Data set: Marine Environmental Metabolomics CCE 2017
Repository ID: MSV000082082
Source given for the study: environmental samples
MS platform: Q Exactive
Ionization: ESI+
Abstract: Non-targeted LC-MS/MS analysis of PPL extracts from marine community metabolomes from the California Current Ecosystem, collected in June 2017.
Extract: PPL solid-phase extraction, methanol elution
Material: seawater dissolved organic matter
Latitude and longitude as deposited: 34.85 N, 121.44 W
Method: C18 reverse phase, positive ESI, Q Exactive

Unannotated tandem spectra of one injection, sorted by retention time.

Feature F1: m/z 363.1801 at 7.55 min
m/z | norm. int.
:-: | :-:
81.070 | 151
257.153 | 180
271.169 | 185
285.148 | 154
299.164 | 304
317.174 | 261
327.159 | 188
345.169 | 450
345.207 | 162
363.179 | 1000

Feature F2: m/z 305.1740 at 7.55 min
m/z | norm. int.
:-: | :-:
151.076 | 237
157.101 | 112
159.117 | 137
177.128 | 218
181.086 | 195
245.154 | 181
247.133 | 150
259.169 | 627
287.164 | 334
305.174 | 1000

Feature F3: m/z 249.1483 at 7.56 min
m/z | norm. int.
:-: | :-:
95.049 | 1000
119.086 | 324
147.081 | 696
161.132 | 172
165.055 | 223
175.076 | 174
189.127 | 285
203.143 | 256
231.138 | 315
249.149 | 989

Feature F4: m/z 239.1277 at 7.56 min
m/z | norm. int.
:-: | :-:
83.049 | 299
109.101 | 193
151.112 | 122
153.091 | 149
179.107 | 420
181.086 | 174
193.123 | 163
197.117 | 945
221.118 | 159
239.128 | 1000

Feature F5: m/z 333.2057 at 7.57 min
m/z | norm. int.
:-: | :-:
107.086 | 465
119.086 | 360
131.086 | 318
135.080 | 397
145.101 | 315
171.117 | 325
297.184 | 410
315.158 | 384
315.195 | 584
333.205 | 1000

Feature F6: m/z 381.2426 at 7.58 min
m/z | norm. int.
:-: | :-:
95.049 | 161
105.070 | 74
119.086 | 97
131.086 | 73
145.101 | 131
147.081 | 102
151.075 | 120
161.096 | 110
173.096 | 219
381.243 | 1000

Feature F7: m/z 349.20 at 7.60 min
m/z | norm. int.
:-: | :-:
109.065 | 127
151.075 | 188
159.117 | 117
285.149 | 134
285.185 | 124
303.159 | 189
313.179 | 201
331.153 | 145
331.190 | 365
349.201 | 1000

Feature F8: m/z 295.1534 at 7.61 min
m/z | norm. int.
:-: | :-:
91.054 | 779
95.049 | 527
97.065 | 290
105.070 | 431
119.086 | 411
133.101 | 734
143.086 | 367
161.096 | 411
277.143 | 255
295.153 | 1000

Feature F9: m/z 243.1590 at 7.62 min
m/z | norm. int.
:-: | :-:
81.070 | 50
99.044 | 185
107.086 | 56
109.101 | 256
113.060 | 36
123.117 | 103
127.112 | 44
151.112 | 94
169.122 | 1000
225.149 | 112

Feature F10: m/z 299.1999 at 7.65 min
m/z | norm. int.
:-: | :-:
129.070 | 204
143.086 | 196
157.101 | 200
169.101 | 216
171.117 | 205
183.117 | 209
187.112 | 229
229.122 | 195
281.190 | 247
299.200 | 1000

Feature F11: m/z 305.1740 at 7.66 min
m/z | norm. int.
:-: | :-:
109.065 | 117
151.076 | 146
159.116 | 114
245.154 | 230
247.131 | 152
259.086 | 152
259.169 | 218
269.153 | 142
287.164 | 429
305.173 | 1000

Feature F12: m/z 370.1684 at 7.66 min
m/z | norm. int.
:-: | :-:
79.054 | 309
107.086 | 648
126.022 | 1000
131.086 | 337
143.086 | 353
157.101 | 276
185.132 | 340
199.148 | 286
227.143 | 349
245.154 | 312
